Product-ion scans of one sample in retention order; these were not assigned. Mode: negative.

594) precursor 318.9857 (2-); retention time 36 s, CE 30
• 71.654 — 4
• 105.575 — 5
• 139.267 — 4
• 162.895 — 7
• 239.029 — 35
• 239.531 — 13
• 245.029 — 6
• 279.007 — 100
• 279.041 — 7
• 279.509 — 19
• 280.007 — 6
• 307.567 — 5
• 312.986 — 10
• 318.986 — 98
• 324.986 — 7
• 482.894 — 6

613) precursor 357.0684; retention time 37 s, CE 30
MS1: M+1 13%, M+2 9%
• 72.994 — 40
• 105.020 — 14
• 195.052 — 100
• 324.206 — 10

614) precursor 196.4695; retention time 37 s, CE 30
• 71.014 — 23
• 80.965 — 100
• 134.976 — 5
• 152.987 — 32
• 155.989 — 41
• 156.986 — 4

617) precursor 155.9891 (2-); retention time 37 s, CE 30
• 56.592 — 7
• 65.953 — 6
• 67.594 — 8
• 75.930 — 6
• 79.958 — 20
• 82.961 — 12
• 95.800 — 7
• 109.991 — 7
• 155.989 — 100
• 159.918 — 8
• 165.408 — 8
• 232.021 — 12
• 232.203 — 7
• 308.337 — 7

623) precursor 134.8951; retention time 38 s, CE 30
• 40.798 — 4
• 52.202 — 4
• 62.847 — 4
• 65.057 — 3
• 81.153 — 4
• 125.774 — 3
• 134.895 — 100

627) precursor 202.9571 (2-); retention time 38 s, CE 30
• 60.486 — 6
• 88.529 — 5
• 91.509 — 4
• 161.990 — 13
• 162.979 — 100
• 162.997 — 89
• 163.481 — 12
• 163.498 — 10
• 163.977 — 5
• 185.220 — 4
• 186.419 — 5

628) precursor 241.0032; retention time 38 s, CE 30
• 50.006 — 47
• 73.096 — 51
• 79.101 — 44
• 80.965 — 100
• 82.062 — 46
• 82.961 — 47
• 159.031 — 60
• 161.046 — 72
• 196.197 — 44
• 235.755 — 48
• 241.005 — 92

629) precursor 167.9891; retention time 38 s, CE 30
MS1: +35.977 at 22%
• 79.958 — 21
• 80.003 — 8
• 88.908 — 8
• 92.039 — 8
• 167.989 — 100

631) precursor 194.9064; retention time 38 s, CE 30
• 154.981 — 6
• 155.989 — 100
• 176.896 — 5
• 194.906 — 24

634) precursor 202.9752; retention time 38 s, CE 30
• 54.994 — 4
• 79.936 — 5
• 161.990 — 10
• 162.979 — 100
• 162.997 — 59

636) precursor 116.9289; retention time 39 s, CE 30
• 73.030 — 20
• 99.009 — 2
• 99.926 — 2
• 116.929 — 100

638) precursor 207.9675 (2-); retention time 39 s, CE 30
• 80.965 — 7
• 120.997 — 8
• 155.981 — 5
• 156.532 — 5
• 167.989 — 100
• 168.491 — 15
• 191.008 — 5
• 207.968 — 10
• 301.837 — 6
• 304.666 — 6
• 382.577 — 6

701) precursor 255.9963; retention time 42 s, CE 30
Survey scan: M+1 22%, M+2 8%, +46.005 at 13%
• 71.014 — 4
• 80.965 — 100
• 82.962 — 4
• 90.986 — 4
• 96.961 — 2
• 98.025 — 6
• 134.977 — 4
• 155.980 — 63
• 173.046 — 3
• 176.039 — 7
• 178.966 — 3
• 211.029 — 3
• 212.007 — 4

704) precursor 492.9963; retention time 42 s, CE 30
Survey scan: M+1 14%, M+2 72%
• 56.694 — 54
• 73.703 — 52
• 97.814 — 54
• 103.004 — 77
• 120.814 — 50
• 300.969 — 100
• 492.991 — 54

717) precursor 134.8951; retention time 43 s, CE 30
• 59.014 — 1
• 75.009 — 4
• 87.009 — 2
• 134.895 — 100

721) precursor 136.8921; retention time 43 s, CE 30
• 135.895 — 13
• 136.034 — 1
• 136.856 — 1
• 136.864 — 1
• 136.892 — 100
• 136.914 — 1
• 136.920 — 1
• 136.937 — 1
• 137.023 — 1

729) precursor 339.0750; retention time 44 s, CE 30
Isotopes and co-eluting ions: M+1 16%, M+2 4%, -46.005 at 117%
• 71.014 — 4
• 74.903 — 4
• 80.966 — 11
• 135.030 — 9
• 161.027 — 8
• 165.042 — 5
• 191.038 — 7
• 339.076 — 100

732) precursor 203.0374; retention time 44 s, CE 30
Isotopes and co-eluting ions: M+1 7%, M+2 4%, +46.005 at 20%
• 87.009 — 5
• 114.025 — 3
• 115.021 — 38
• 131.017 — 1
• 173.027 — 3
• 203.038 — 100

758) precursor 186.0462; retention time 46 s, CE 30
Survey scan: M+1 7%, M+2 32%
• 71.014 — 4
• 114.025 — 19
• 115.021 — 24
• 125.098 — 13
• 186.046 — 100

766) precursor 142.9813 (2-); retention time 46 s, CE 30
• 79.958 — 23
• 142.981 — 100
• 206.005 — 23
• 207.008 — 2
• 222.000 — 3

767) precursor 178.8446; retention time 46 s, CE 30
• 53.901 — 2
• 59.014 — 4
• 75.009 — 2
• 87.009 — 4
• 88.013 — 4
• 89.025 — 6
• 99.926 — 3
• 113.025 — 3
• 161.046 — 6
• 178.845 — 100

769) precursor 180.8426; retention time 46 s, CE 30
• 85.973 — 2
• 99.926 — 4
• 180.843 — 100

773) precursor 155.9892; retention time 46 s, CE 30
• 79.958 — 17
• 99.926 — 3
• 111.021 — 6
• 124.008 — 16
• 155.989 — 100

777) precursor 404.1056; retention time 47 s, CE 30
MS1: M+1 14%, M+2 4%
• 61.989 — 100

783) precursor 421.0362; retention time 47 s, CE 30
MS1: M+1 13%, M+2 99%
• 70.790 — 2
• 78.919 — 100
• 120.476 — 2
• 142.683 — 2
• 377.120 — 3

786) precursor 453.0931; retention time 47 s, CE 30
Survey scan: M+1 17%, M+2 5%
• 110.976 — 100

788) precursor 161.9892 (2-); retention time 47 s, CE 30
• 59.014 — 3
• 71.083 — 1
• 73.030 — 3
• 79.958 — 13
• 87.009 — 1
• 110.206 — 1
• 115.921 — 4
• 130.008 — 5
• 131.035 — 1
• 161.989 — 100
• 169.667 — 1
• 194.402 — 1
• 200.144 — 1
• 244.021 — 12
• 245.023 — 2
• 248.290 — 1
• 260.015 — 1
• 281.098 — 1

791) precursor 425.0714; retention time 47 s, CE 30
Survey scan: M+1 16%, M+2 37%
• 80.917 — 2
• 82.954 — 100

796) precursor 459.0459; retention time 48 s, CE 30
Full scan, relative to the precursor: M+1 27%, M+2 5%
• 99.927 — 2
• 116.929 — 100
• 117.930 — 3
• 118.052 — 3

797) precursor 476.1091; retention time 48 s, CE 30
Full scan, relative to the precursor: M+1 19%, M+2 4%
• 80.966 — 12
• 133.992 — 100
• 180.979 — 6
• 261.272 — 6

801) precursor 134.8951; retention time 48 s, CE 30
• 80.965 — 1
• 134.895 — 100

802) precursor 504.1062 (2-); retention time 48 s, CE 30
• 161.989 — 100
• 162.077 — 2
• 162.491 — 12
• 162.989 — 2

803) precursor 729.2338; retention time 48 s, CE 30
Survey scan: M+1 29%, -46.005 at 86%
• 196.994 — 16
• 301.172 — 16
• 341.109 — 100
• 563.013 — 17

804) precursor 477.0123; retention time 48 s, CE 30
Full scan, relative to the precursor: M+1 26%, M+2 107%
• 80.965 — 15
• 133.992 — 100
• 134.896 — 11
• 238.293 — 10

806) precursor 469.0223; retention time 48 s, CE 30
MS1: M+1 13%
• 126.905 — 100
• 128.036 — 5

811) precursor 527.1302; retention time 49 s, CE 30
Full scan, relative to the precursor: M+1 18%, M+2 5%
• 96.960 — 2
• 185.013 — 100
• 186.016 — 2

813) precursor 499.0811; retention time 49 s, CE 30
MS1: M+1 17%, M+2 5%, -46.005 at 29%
• 56.488 — 9
• 75.359 — 9
• 121.830 — 9
• 146.456 — 11
• 156.964 — 100

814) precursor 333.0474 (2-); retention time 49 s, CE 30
• 161.989 — 100
• 162.491 — 10
• 179.883 — 2
• 585.743 — 2
• 665.450 — 2

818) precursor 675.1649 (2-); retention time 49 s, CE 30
• 151.810 — 4
• 161.989 — 100
• 162.491 — 12
• 162.980 — 9
• 175.693 — 4
• 189.615 — 4
• 251.798 — 5
• 259.140 — 4
• 292.599 — 4
• 333.058 — 4

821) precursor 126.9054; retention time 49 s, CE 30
• 41.999 — 2
• 83.051 — 1
• 126.906 — 100

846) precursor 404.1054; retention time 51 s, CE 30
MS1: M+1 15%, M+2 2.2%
• 61.989 — 100

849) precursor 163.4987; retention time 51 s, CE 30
• 79.958 — 100
• 81.954 — 3
• 130.998 — 44
• 131.016 — 8
• 131.997 — 3

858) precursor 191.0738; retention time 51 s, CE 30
• 84.018 — 2
• 100.934 — 100
• 101.042 — 2
• 101.935 — 5
• 103.005 — 5
• 116.040 — 3
• 116.929 — 12
• 117.037 — 25
• 129.020 — 7
• 129.057 — 2
• 137.852 — 2
• 142.945 — 2
• 173.046 — 8
• 191.074 — 45

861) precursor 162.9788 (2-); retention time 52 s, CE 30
• 79.958 — 13
• 130.998 — 4
• 162.979 — 100
• 244.021 — 1
• 246.001 — 11
• 246.037 — 2
• 247.005 — 1
• 261.996 — 1

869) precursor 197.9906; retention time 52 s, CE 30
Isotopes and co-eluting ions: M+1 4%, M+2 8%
• 80.965 — 7
• 87.004 — 100
• 118.034 — 4
• 130.088 — 2
• 134.029 — 6
• 162.980 — 3
• 197.991 — 11

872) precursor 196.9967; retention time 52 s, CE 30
• 86.007 — 8
• 87.004 — 100
• 196.997 — 2

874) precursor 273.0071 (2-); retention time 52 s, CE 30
• 232.998 — 3
• 233.029 — 100
• 233.531 — 18
• 234.030 — 5
• 273.007 — 44
• 312.986 — 3

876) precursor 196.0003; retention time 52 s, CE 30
• 86.007 — 52
• 87.004 — 100
• 196.000 — 2

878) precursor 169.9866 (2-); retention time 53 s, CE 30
• 50.378 — 2
• 52.941 — 2
• 79.958 — 22
• 91.767 — 2
• 117.274 — 2
• 120.120 — 2
• 138.006 — 2
• 161.485 — 5
• 161.988 — 2
• 169.987 — 100
• 174.009 — 2
• 260.015 — 8
• 260.050 — 4

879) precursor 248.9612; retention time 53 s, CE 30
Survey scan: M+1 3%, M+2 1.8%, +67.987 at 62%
• 65.383 — 8
• 112.986 — 100
• 180.068 — 19

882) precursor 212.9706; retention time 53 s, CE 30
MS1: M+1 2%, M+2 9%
• 86.007 — 11
• 87.004 — 100

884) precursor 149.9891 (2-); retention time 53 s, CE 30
• 53.982 — 2
• 63.836 — 1
• 69.945 — 2
• 78.232 — 1
• 79.958 — 26
• 128.573 — 2
• 132.724 — 2
• 149.989 — 100
• 220.021 — 25
• 236.011 — 2
• 296.099 — 2

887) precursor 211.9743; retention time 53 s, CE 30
• 57.843 — 3
• 72.224 — 3
• 81.438 — 3
• 86.007 — 49
• 87.004 — 100
• 139.251 — 3
• 148.192 — 3

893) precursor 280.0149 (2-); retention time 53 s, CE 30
• 76.316 — 5
• 112.896 — 5
• 189.058 — 6
• 207.631 — 5
• 239.030 — 12
• 240.037 — 100
• 240.538 — 21
• 241.036 — 6
• 280.015 — 63
• 312.984 — 5
• 420.124 — 5

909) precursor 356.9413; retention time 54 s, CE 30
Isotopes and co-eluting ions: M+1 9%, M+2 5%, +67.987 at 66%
• 58.682 — 18
• 59.770 — 14
• 68.461 — 16
• 88.760 — 16
• 108.629 — 15
• 112.986 — 100
• 122.560 — 15
• 281.934 — 21

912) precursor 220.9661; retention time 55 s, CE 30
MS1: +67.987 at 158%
• 54.247 — 42
• 75.691 — 44
• 110.781 — 45
• 112.986 — 100
• 134.779 — 39

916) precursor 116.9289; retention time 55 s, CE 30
• 59.014 — 1
• 71.051 — 1
• 73.030 — 3
• 99.926 — 2
• 116.929 — 100

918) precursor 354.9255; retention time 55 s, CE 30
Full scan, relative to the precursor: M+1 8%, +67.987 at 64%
• 57.424 — 11
• 58.682 — 11
• 111.317 — 12
• 112.986 — 43
• 218.951 — 100

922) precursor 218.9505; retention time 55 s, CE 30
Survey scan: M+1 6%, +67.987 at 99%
• 92.990 — 17
• 106.147 — 17
• 112.986 — 100
• 164.212 — 15

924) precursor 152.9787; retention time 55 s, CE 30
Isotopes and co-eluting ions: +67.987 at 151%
• 44.998 — 100
• 91.888 — 48
• 102.001 — 41

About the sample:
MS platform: Thermo Orbitrap Exploris 120
Group: thermophile
Material: sterilized milk culture
Treatment: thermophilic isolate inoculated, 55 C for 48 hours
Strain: isolate FR1
Method: negative ion mode
Run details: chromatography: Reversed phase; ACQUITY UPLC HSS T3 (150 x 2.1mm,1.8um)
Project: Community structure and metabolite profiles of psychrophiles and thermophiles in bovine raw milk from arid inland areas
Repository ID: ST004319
